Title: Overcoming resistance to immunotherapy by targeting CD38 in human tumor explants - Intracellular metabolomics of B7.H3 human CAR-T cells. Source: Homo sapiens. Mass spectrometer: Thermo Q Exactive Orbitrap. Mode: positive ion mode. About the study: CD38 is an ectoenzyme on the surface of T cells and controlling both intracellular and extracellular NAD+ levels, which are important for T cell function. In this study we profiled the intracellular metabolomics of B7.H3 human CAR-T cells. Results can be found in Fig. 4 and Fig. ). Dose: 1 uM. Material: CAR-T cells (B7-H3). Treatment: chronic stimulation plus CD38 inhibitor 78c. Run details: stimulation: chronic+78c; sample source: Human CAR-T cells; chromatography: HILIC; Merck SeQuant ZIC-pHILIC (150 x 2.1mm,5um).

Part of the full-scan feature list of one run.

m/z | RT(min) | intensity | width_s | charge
121.081 | 7.37 | 1.2e7 | 8 | -
70.065 | 7.37 | 3.5e6 | 13 | 1
257.077 | 7.42 | 9.1e6 | 16 | 1
88.076 | 7.46 | 7.3e6 | 16 | 1
279.059 | 7.48 | 3.1e6 | 16 | 1
247.093 | 7.52 | 3.2e7 | 14 | 1
175.072 | 7.52 | 3.3e6 | 16 | 1
115.039 | 7.52 | 2.5e6 | 21 | 1
263.076 | 7.54 | 3.0e7 | 21 | 1
245.066 | 7.54 | 8.0e6 | 22 | 1
285.058 | 7.54 | 2.5e6 | 23 | -
256.093 | 7.56 | 3.9e8 | 15 | 1
212.103 | 7.58 | 3.6e7 | 15 | 1
184.108 | 7.58 | 5.9e6 | 15 | 1
257.090 | 7.58 | 3.5e6 | 16 | -
83.061 | 7.58 | 3.4e6 | 9 | -
229.082 | 7.58 | 3.1e6 | 48 | -
182.082 | 7.60 | 1.1e7 | 15 | 1
130.068 | 7.60 | 5.1e6 | 14 | -
136.076 | 7.60 | 3.4e6 | 15 | -
156.075 | 7.60 | 2.5e6 | 14 | -
192.109 | 7.62 | 6.4e7 | 14 | -
145.100 | 7.62 | 1.5e7 | 14 | -
174.085 | 7.62 | 1.3e7 | 14 | -
191.106 | 7.62 | 4.4e6 | 14 | -
165.055 | 7.62 | 2.8e6 | 14 | 1
127.076 | 7.62 | 2.7e6 | 14 | -
83.061 | 7.64 | 3.6e6 | 44 | -
118.086 | 7.66 | 8.8e6 | 63 | -
187.072 | 7.68 | 4.3e6 | 23 | 1
189.087 | 7.71 | 1.2e7 | 13 | 1
202.119 | 7.71 | 7.5e6 | 19 | 1
171.077 | 7.71 | 4.8e6 | 14 | 1
217.082 | 7.73 | 1.2e7 | 24 | 1
162.113 | 7.87 | 1.0e8 | 12 | 1
171.113 | 7.87 | 7.5e6 | 19 | -
185.092 | 7.87 | 3.2e6 | 41 | -
146.118 | 7.89 | 1.6e7 | 12 | 1
104.071 | 7.95 | 6.3e6 | 64 | -
89.035 | 7.95 | 4.6e6 | 10 | -
130.159 | 7.95 | 3.0e6 | 51 | -
141.066 | 7.97 | 2.7e6 | 20 | 1
274.104 | 8.02 | 3.7e7 | 23 | 1
230.114 | 8.02 | 5.8e6 | 24 | 1
234.077 | 8.02 | 4.3e6 | 57 | 1
275.088 | 8.04 | 8.2e6 | 27 | 1
155.045 | 8.04 | 7.5e6 | 7 | 1
156.029 | 8.04 | 4.3e6 | 13 | 1
175.108 | 8.04 | 3.1e6 | 16 | 1
195.038 | 8.06 | 4.9e6 | 13 | 1
171.113 | 8.12 | 6.2e6 | 36 | -
219.098 | 8.18 | 7.1e6 | 14 | -
168.077 | 8.18 | 6.3e6 | 13 | 1
232.082 | 8.20 | 3.1e6 | 13 | 1
114.092 | 8.20 | 3.1e6 | 52 | -
166.054 | 8.24 | 1.3e7 | 10 | 1
172.067 | 8.26 | 4.9e7 | 10 | -
154.044 | 8.26 | 4.5e6 | 10 | -
106.086 | 8.33 | 3.3e6 | 15 | 1
167.045 | 8.33 | 2.8e6 | 12 | -
203.067 | 8.35 | 1.8e7 | 12 | 1
187.072 | 8.35 | 1.4e7 | 9 | 1
185.056 | 8.35 | 6.5e6 | 12 | 1
180.087 | 8.37 | 1.5e8 | 10 | 1
162.076 | 8.37 | 2.7e6 | 14 | 1
214.071 | 8.39 | 1.6e7 | 12 | 1
258.110 | 8.45 | 6.8e6 | 10 | 1
217.082 | 8.47 | 1.9e7 | 10 | 1
277.103 | 8.47 | 1.4e7 | 15 | 1
155.045 | 8.47 | 1.1e7 | 9 | 1
229.082 | 8.47 | 2.6e6 | 13 | 1
244.082 | 8.49 | 5.6e7 | 9 | 1
132.102 | 8.49 | 1.3e7 | 56 | 1
275.088 | 8.49 | 4.6e6 | 10 | 1
114.092 | 8.49 | 3.9e6 | 14 | 1
143.045 | 8.49 | 3.5e6 | 8 | -
250.092 | 8.49 | 3.3e6 | 57 | 1
212.095 | 8.51 | 8.4e7 | 21 | 1
239.139 | 8.51 | 3.7e6 | 62 | 1
274.104 | 8.52 | 6.6e6 | 15 | 1
258.045 | 8.56 | 2.8e6 | 7 | -
319.077 | 8.58 | 6.9e6 | 13 | 1
192.051 | 8.62 | 2.9e7 | 16 | 1
202.035 | 8.62 | 8.3e6 | 10 | 1
230.114 | 8.62 | 2.6e6 | 17 | 1
219.098 | 8.66 | 5.6e6 | 14 | 1
713.067 | 8.77 | 2.1e7 | 16 | 1
711.070 | 8.77 | 1.8e7 | 15 | 1
717.062 | 8.77 | 9.8e6 | 16 | 1
709.073 | 8.77 | 8.9e6 | 17 | 1
499.058 | 8.77 | 5.5e6 | 16 | -
338.050 | 8.77 | 5.3e6 | 16 | -
446.054 | 8.77 | 4.7e6 | 18 | -
497.061 | 8.77 | 4.4e6 | 15 | -
444.057 | 8.77 | 4.3e6 | 17 | -
340.047 | 8.77 | 4.3e6 | 16 | -
501.055 | 8.77 | 4.1e6 | 16 | -
448.051 | 8.77 | 3.2e6 | 17 | -
336.053 | 8.77 | 2.7e6 | 16 | -
285.047 | 8.77 | 2.5e6 | 15 | -
132.066 | 8.79 | 2.7e6 | 3 | -
118.079 | 8.81 | 1.2e7 | 5 | -
125.076 | 8.85 | 2.7e7 | 7 | -
233.077 | 8.85 | 1.6e7 | 7 | 1
107.066 | 8.85 | 4.2e6 | 7 | -
215.066 | 8.85 | 3.4e6 | 7 | -
203.067 | 8.85 | 3.2e6 | 8 | -
78.067 | 8.85 | 2.9e6 | 7 | -
165.088 | 8.87 | 2.0e8 | 9 | 1
362.084 | 8.87 | 3.8e7 | 7 | 1
118.079 | 8.87 | 3.4e7 | 5 | -
156.077 | 8.87 | 3.0e7 | 8 | 1
440.062 | 8.87 | 1.2e7 | 5 | 1
361.088 | 8.87 | 9.7e6 | 7 | -
164.085 | 8.87 | 7.5e6 | 7 | -
284.107 | 8.87 | 7.3e6 | 8 | 1
110.071 | 8.87 | 4.3e6 | 8 | 1
446.160 | 8.87 | 3.6e6 | 5 | -
164.091 | 8.87 | 3.4e6 | 7 | -
439.065 | 8.87 | 3.4e6 | 5 | -
244.093 | 8.87 | 2.8e6 | 8 | -
125.000 | 8.89 | 3.8e6 | 5 | -
258.110 | 8.91 | 1.1e9 | 10 | 1
132.077 | 8.91 | 1.2e8 | 9 | 1
441.163 | 8.91 | 5.9e7 | 9 | 1
336.088 | 8.91 | 1.6e7 | 8 | 1
184.074 | 8.91 | 6.5e6 | 10 | 1
83.061 | 8.91 | 3.5e6 | 52 | 1
74.097 | 8.91 | 2.9e6 | 6 | -
259.108 | 8.91 | 2.8e6 | 11 | -
432.144 | 8.93 | 3.5e6 | 9 | 1
125.000 | 8.93 | 3.2e6 | 7 | -
132.066 | 8.95 | 4.5e7 | 11 | 1
104.107 | 8.95 | 3.0e7 | 23 | -
280.092 | 8.95 | 1.2e7 | 11 | 1
129.066 | 8.95 | 4.7e6 | 6 | -
74.097 | 9.00 | 2.9e6 | 9 | 1
94.062 | 9.02 | 1.3e7 | 8 | -
129.066 | 9.02 | 6.4e6 | 7 | 1
90.055 | 9.02 | 5.4e6 | 14 | -
345.057 | 9.02 | 2.5e6 | 15 | 1
211.019 | 9.04 | 3.4e6 | 12 | -
109.076 | 9.06 | 3.0e6 | 24 | -
275.088 | 9.08 | 1.4e7 | 14 | 1
277.103 | 9.08 | 2.8e6 | 13 | 1
273.120 | 9.12 | 3.3e6 | 13 | 1
114.092 | 9.14 | 4.3e6 | 16 | -
234.077 | 9.18 | 2.8e6 | 81 | -
146.093 | 9.20 | 8.8e6 | 12 | 1
197.092 | 9.20 | 5.3e6 | 17 | 1
84.045 | 9.22 | 5.3e6 | 7 | -
123.055 | 9.26 | 3.0e6 | 7 | 1
169.059 | 9.27 | 5.0e6 | 8 | 1
147.077 | 9.29 | 1.8e8 | 14 | 1
130.050 | 9.29 | 1.6e8 | 13 | 1
131.053 | 9.29 | 8.7e6 | 6 | 1
171.077 | 9.29 | 5.6e6 | 15 | 1
664.117 | 9.29 | 4.7e6 | 13 | 1
249.108 | 9.31 | 4.5e7 | 16 | 1
84.045 | 9.31 | 6.8e6 | 8 | 1
126.022 | 9.39 | 2.4e7 | 12 | 1
133.061 | 9.45 | 1.3e7 | 8 | 1
155.043 | 9.45 | 2.5e6 | 9 | -
423.112 | 9.47 | 1.3e7 | 13 | 1
90.055 | 9.49 | 5.5e6 | 10 | 1
191.067 | 9.51 | 2.9e6 | 37 | 1
263.088 | 9.52 | 1.7e7 | 10 | 1
104.071 | 9.56 | 1.1e7 | 15 | 1
95.061 | 9.56 | 5.0e6 | 22 | -
104.107 | 9.58 | 6.6e7 | 17 | 1
118.086 | 9.58 | 6.5e6 | 472 | -
274.104 | 9.58 | 6.3e6 | 19 | 1
302.099 | 9.62 | 4.9e6 | 16 | 1
144.077 | 9.68 | 3.2e6 | 15 | 1
308.091 | 9.70 | 2.0e7 | 12 | 1
132.102 | 9.70 | 1.9e7 | 70 | -
311.095 | 9.70 | 1.0e7 | 12 | 1
114.092 | 9.70 | 5.1e6 | 23 | -
106.050 | 9.72 | 3.0e6 | 9 | -
83.061 | 9.72 | 2.7e6 | 27 | -
110.057 | 9.74 | 4.0e6 | 10 | -
84.045 | 9.76 | 3.4e6 | 5 | -
102.055 | 9.82 | 5.3e6 | 5 | -
216.063 | 9.82 | 3.7e6 | 10 | -
148.061 | 9.85 | 1.8e8 | 13 | 1
130.050 | 9.85 | 5.3e7 | 13 | 1
154.074 | 9.85 | 2.7e7 | 13 | -
149.064 | 9.85 | 9.8e6 | 13 | 1
84.045 | 9.85 | 7.2e6 | 10 | 1
184.074 | 9.87 | 1.4e8 | 12 | 1
136.064 | 9.87 | 7.6e6 | 10 | -
206.056 | 9.87 | 2.6e6 | 13 | 1
262.051 | 9.89 | 9.2e6 | 13 | 1
176.103 | 9.93 | 2.8e6 | 12 | -
114.092 | 9.95 | 4.7e6 | 6 | -
125.071 | 9.97 | 6.0e6 | 22 | -
83.061 | 9.97 | 3.0e6 | 20 | -
134.045 | 10.03 | 7.6e6 | 9 | 1
273.120 | 10.03 | 7.3e6 | 14 | 1
139.055 | 10.03 | 5.8e6 | 9 | -
230.114 | 10.07 | 1.3e7 | 19 | 1
321.093 | 10.11 | 1.5e7 | 13 | 1
428.037 | 10.11 | 3.1e6 | 13 | 1
114.092 | 10.16 | 4.3e6 | 8 | -
166.071 | 10.20 | 2.1e8 | 10 | -
120.066 | 10.24 | 7.1e6 | 13 | 1
104.107 | 10.28 | 3.2e6 | 5 | -
83.061 | 10.28 | 3.1e6 | 6 | -
166.071 | 10.30 | 2.6e8 | 13 | 1
148.061 | 10.30 | 1.1e7 | 17 | -
302.098 | 10.30 | 2.4e6 | 21 | 1
248.124 | 10.32 | 1.0e7 | 19 | 1
303.083 | 10.42 | 3.0e6 | 13 | 1
230.066 | 10.43 | 1.3e7 | 13 | 1
132.102 | 10.51 | 1.2e7 | 15 | -
114.092 | 10.53 | 3.7e6 | 22 | -
155.082 | 10.57 | 7.6e6 | 23 | 1
260.077 | 10.57 | 4.1e6 | 15 | 1
241.031 | 10.59 | 6.2e6 | 12 | 1
249.046 | 10.61 | 1.6e7 | 12 | -
275.088 | 10.65 | 3.4e6 | 20 | -
314.108 | 10.69 | 2.7e6 | 13 | 1
114.092 | 10.74 | 3.2e6 | 147 | -
143.045 | 10.76 | 2.6e6 | 13 | 1
128.034 | 10.78 | 5.9e6 | 14 | 1
172.024 | 10.78 | 5.6e6 | 12 | 1
154.098 | 10.84 | 2.9e6 | 28 | -
132.102 | 10.90 | 1.1e7 | 27 | -
171.113 | 10.90 | 4.4e6 | 22 | -
347.072 | 10.90 | 3.1e6 | 13 | 1
230.114 | 10.92 | 6.0e6 | 21 | 1
508.004 | 10.96 | 9.9e6 | 13 | 1
337.172 | 11.06 | 1.9e7 | 12 | 1
166.071 | 11.06 | 8.1e6 | 7 | -
340.088 | 11.08 | 3.3e6 | 21 | 1
132.102 | 11.19 | 1.1e7 | 12 | -
166.071 | 11.19 | 9.4e6 | 15 | -
171.113 | 11.19 | 4.5e6 | 10 | -
365.083 | 11.21 | 2.5e6 | 13 | 1
136.062 | 11.27 | 2.5e6 | 34 | 1
171.113 | 11.29 | 4.4e6 | 16 | -
184.108 | 11.41 | 1.0e7 | 43 | 1
177.087 | 11.45 | 3.3e6 | 5 | -
236.124 | 11.50 | 2.8e6 | 15 | 1
132.102 | 11.52 | 9.7e6 | 41 | -
710.079 | 11.54 | 2.6e6 | 36 | -
171.113 | 11.56 | 3.8e6 | 7 | -
709.936 | 11.62 | 2.8e6 | 33 | -
166.071 | 11.68 | 4.0e6 | 40 | -
177.087 | 11.70 | 2.2e7 | 13 | 1
145.061 | 11.70 | 2.6e6 | 18 | 1
171.113 | 11.74 | 4.0e6 | 7 | -
177.087 | 11.78 | 1.6e7 | 8 | -
171.113 | 11.84 | 3.9e6 | 12 | -
347.072 | 11.93 | 4.8e6 | 13 | 1
619.167 | 11.95 | 3.3e6 | 12 | 1
307.077 | 11.97 | 4.1e6 | 9 | 1
132.102 | 12.11 | 8.6e6 | 7 | -
171.113 | 12.11 | 3.6e6 | 11 | -
132.102 | 12.21 | 9.4e6 | 6 | -
132.102 | 12.37 | 1.0e7 | 18 | -
171.113 | 12.37 | 4.3e6 | 19 | -
116.071 | 12.52 | 4.9e6 | 15 | 1
133.097 | 12.52 | 4.1e6 | 9 | 1
230.114 | 12.52 | 3.4e6 | 23 | 1
171.113 | 12.76 | 3.8e6 | 32 | -
161.129 | 12.78 | 2.9e6 | 18 | 1
132.102 | 12.88 | 9.6e6 | 32 | -
171.113 | 13.06 | 3.5e6 | 6 | -
177.087 | 13.06 | 3.5e6 | 5 | -
132.102 | 13.14 | 8.8e6 | 5 | -
171.113 | 13.20 | 3.7e6 | 26 | -
177.087 | 13.38 | 3.7e7 | 19 | 1
145.061 | 13.38 | 4.2e6 | 21 | 1
114.092 | 13.38 | 2.5e6 | 26 | -
101.071 | 13.44 | 8.8e6 | 8 | -
104.071 | 13.48 | 2.9e6 | 19 | -
147.113 | 13.50 | 6.1e6 | 8 | 1
101.071 | 13.53 | 1.8e7 | 6 | -
147.113 | 13.57 | 6.1e6 | 12 | -
130.087 | 13.57 | 3.3e6 | 20 | 1
155.127 | 13.59 | 2.3e7 | 19 | -
137.104 | 13.59 | 1.2e7 | 19 | -
114.092 | 13.67 | 2.5e6 | 28 | -
101.071 | 13.71 | 4.8e7 | 17 | 1
171.113 | 13.71 | 3.7e6 | 115 | -
132.102 | 13.73 | 8.9e6 | 54 | -
104.071 | 13.73 | 2.8e6 | 11 | -
175.119 | 14.07 | 1.7e8 | 22 | 1
176.117 | 14.07 | 2.5e6 | 22 | 1
184.124 | 14.10 | 6.4e6 | 22 | -
185.127 | 14.12 | 1.3e8 | 24 | 1
172.133 | 14.20 | 2.9e6 | 480 | -
100.087 | 14.44 | 6.2e6 | 47 | 1
104.071 | 14.44 | 3.2e6 | 163 | -
114.092 | 14.44 | 2.4e6 | 190 | -
132.102 | 14.66 | 8.9e6 | 200 | -
89.071 | 15.35 | 3.0e6 | 27 | 1
171.113 | 15.55 | 3.5e6 | 71 | -
124.087 | 16.33 | 3.2e6 | 5 | 1
124.087 | 16.63 | 4.2e6 | 5 | 1
171.113 | 16.71 | 3.1e6 | 19 | -
172.133 | 16.93 | 2.8e6 | 47 | -
171.113 | 17.13 | 2.9e6 | 39 | -
186.222 | 17.47 | 6.7e6 | 332 | -
124.087 | 17.51 | 7.2e6 | 5 | 1
165.087 | 17.55 | 9.1e7 | 17 | 1
105.042 | 17.65 | 6.4e6 | 5 | -
83.061 | 17.65 | 3.7e6 | 5 | -
235.921 | 17.78 | 4.9e6 | 22 | -
212.936 | 17.78 | 3.9e6 | 29 | -
128.948 | 17.80 | 4.6e6 | 8 | -
570.848 | 17.84 | 1.3e7 | 15 | 1
654.830 | 17.84 | 9.5e6 | 15 | -
676.811 | 17.84 | 9.3e6 | 18 | 1
592.804 | 17.84 | 7.9e6 | 15 | 1
658.775 | 17.84 | 7.5e6 | 10 | -
548.866 | 17.84 | 7.2e6 | 13 | 1
526.884 | 17.84 | 6.8e6 | 18 | 1
738.812 | 17.84 | 5.9e6 | 17 | -
822.795 | 17.84 | 5.8e6 | 18 | 1
800.813 | 17.84 | 4.7e6 | 20 | -
906.777 | 17.84 | 4.5e6 | 18 | -
884.795 | 17.84 | 3.7e6 | 18 | 1
694.848 | 17.84 | 2.7e6 | 20 | -
128.954 | 17.86 | 6.6e8 | 18 | 1
234.918 | 17.86 | 2.1e8 | 18 | -
274.910 | 17.86 | 2.0e8 | 10 | 1
340.882 | 17.86 | 1.1e8 | 10 | 1
168.946 | 17.86 | 7.5e7 | 10 | 1
380.875 | 17.86 | 7.1e7 | 10 | 1
446.847 | 17.86 | 4.7e7 | 10 | 1
318.900 | 17.86 | 2.7e7 | 14 | 1
486.839 | 17.86 | 2.5e7 | 10 | 1
402.883 | 17.86 | 2.4e7 | 10 | -
424.865 | 17.86 | 2.3e7 | 10 | 1
552.812 | 17.86 | 2.2e7 | 10 | -
208.939 | 17.86 | 1.6e7 | 10 | -
486.865 | 17.86 | 1.3e7 | 13 | 1
252.928 | 17.86 | 1.3e7 | 10 | -
508.848 | 17.86 | 1.2e7 | 13 | 1
296.918 | 17.86 | 1.1e7 | 14 | 1
530.830 | 17.86 | 1.0e7 | 10 | 1
358.893 | 17.86 | 9.9e6 | 10 | -
314.903 | 17.86 | 9.7e6 | 10 | -
592.830 | 17.86 | 9.7e6 | 22 | 1
464.883 | 17.86 | 8.8e6 | 10 | 1
614.811 | 17.86 | 8.4e6 | 18 | 1
636.793 | 17.86 | 7.7e6 | 15 | 1
698.793 | 17.86 | 7.6e6 | 22 | -
632.848 | 17.86 | 7.4e6 | 22 | 1
716.830 | 17.86 | 6.3e6 | 20 | -
420.867 | 17.86 | 4.8e6 | 10 | -
782.776 | 17.86 | 4.3e6 | 21 | 1
760.793 | 17.86 | 3.8e6 | 17 | 1
354.895 | 17.86 | 3.4e6 | 20 | -
398.885 | 17.86 | 3.1e6 | 15 | -
236.922 | 17.86 | 2.7e6 | 24 | -
698.766 | 17.86 | 2.6e6 | 18 | -
610.866 | 17.86 | 2.4e6 | 20 | 1
720.776 | 17.88 | 4.0e6 | 18 | 1
804.759 | 17.88 | 3.0e6 | 23 | 1
128.949 | 17.90 | 5.0e6 | 14 | -
764.739 | 17.91 | 3.0e6 | 18 | 1
124.087 | 17.93 | 2.9e6 | 7 | -
128.958 | 17.95 | 6.2e6 | 24 | -
128.959 | 17.95 | 4.9e6 | 30 | -
128.949 | 17.97 | 3.7e6 | 26 | -
124.087 | 18.07 | 4.0e6 | 5 | -
250.892 | 18.24 | 4.3e6 | 9 | 1
290.884 | 18.24 | 3.2e6 | 9 | -
144.928 | 18.26 | 1.7e7 | 14 | 1
124.087 | 18.30 | 2.4e6 | 5 | -
160.902 | 18.36 | 2.9e6 | 13 | -
83.061 | 18.40 | 3.1e6 | 5 | 1
144.928 | 18.42 | 9.2e6 | 6 | -
186.222 | 18.52 | 6.8e6 | 121 | -
165.087 | 18.52 | 6.7e6 | 35 | -
124.087 | 18.64 | 2.7e6 | 5 | -
118.086 | 18.98 | 4.5e6 | 103 | 1
130.159 | 18.98 | 2.5e6 | 97 | -
128.954 | 19.26 | 5.8e6 | 50 | -
171.113 | 19.33 | 2.5e6 | 70 | -
171.113 | 19.65 | 2.7e6 | 17 | -
212.095 | 19.79 | 1.6e7 | 48 | -
132.102 | 19.81 | 6.3e6 | 48 | 1
